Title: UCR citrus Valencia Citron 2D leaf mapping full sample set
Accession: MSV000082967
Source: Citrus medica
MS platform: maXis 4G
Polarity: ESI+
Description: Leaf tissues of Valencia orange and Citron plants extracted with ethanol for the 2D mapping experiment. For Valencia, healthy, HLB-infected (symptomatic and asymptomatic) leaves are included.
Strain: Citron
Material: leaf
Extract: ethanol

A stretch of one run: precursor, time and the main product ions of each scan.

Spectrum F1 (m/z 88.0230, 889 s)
77.000 409
78.001 393
86.005 999
88.023 344

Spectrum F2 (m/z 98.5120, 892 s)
75.002 39
78.000 90
86.009 69
87.004 999
87.058 30
88.025 33
90.948 77
95.012 21
96.009 521
96.045 31
97.009 21

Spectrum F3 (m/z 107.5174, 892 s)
77.000 781
79.022 999
86.006 750
87.005 906
97.947 687

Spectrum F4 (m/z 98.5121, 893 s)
78.000 69
82.995 30
86.007 36
87.004 999
89.938 21
90.946 23
96.009 684
97.011 45

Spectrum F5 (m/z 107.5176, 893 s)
78.001 220
85.041 157
86.006 999
88.942 88
95.013 314
97.954 295

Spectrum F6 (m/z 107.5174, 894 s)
85.999 486
95.011 736
96.009 458
97.008 999
105.008 389

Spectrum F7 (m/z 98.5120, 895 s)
77.999 101
82.997 37
86.008 43
87.004 831
87.966 30
88.010 57
89.936 30
90.008 65
90.943 36
95.014 83
96.009 999
97.009 96

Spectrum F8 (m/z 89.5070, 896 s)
77.998 71
86.006 172
87.004 999

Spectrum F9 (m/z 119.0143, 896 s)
85.007 156
89.966 85
90.965 78
96.008 175
97.028 111
99.947 63
104.939 178
105.016 100
107.015 145
107.949 97
108.017 501
109.018 82
110.847 48
111.971 67
112.977 145
113.962 999
114.993 78
115.969 52
117.016 238
119.012 45

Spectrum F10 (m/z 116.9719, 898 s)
74.935 59
77.998 110
81.938 40
82.995 102
87.004 999
88.002 61
90.950 242
91.945 30
95.992 42
96.010 218
97.009 91
97.935 42
99.952 176
100.941 38
100.961 45
104.938 32
108.957 55
112.983 42
113.964 545
114.960 49
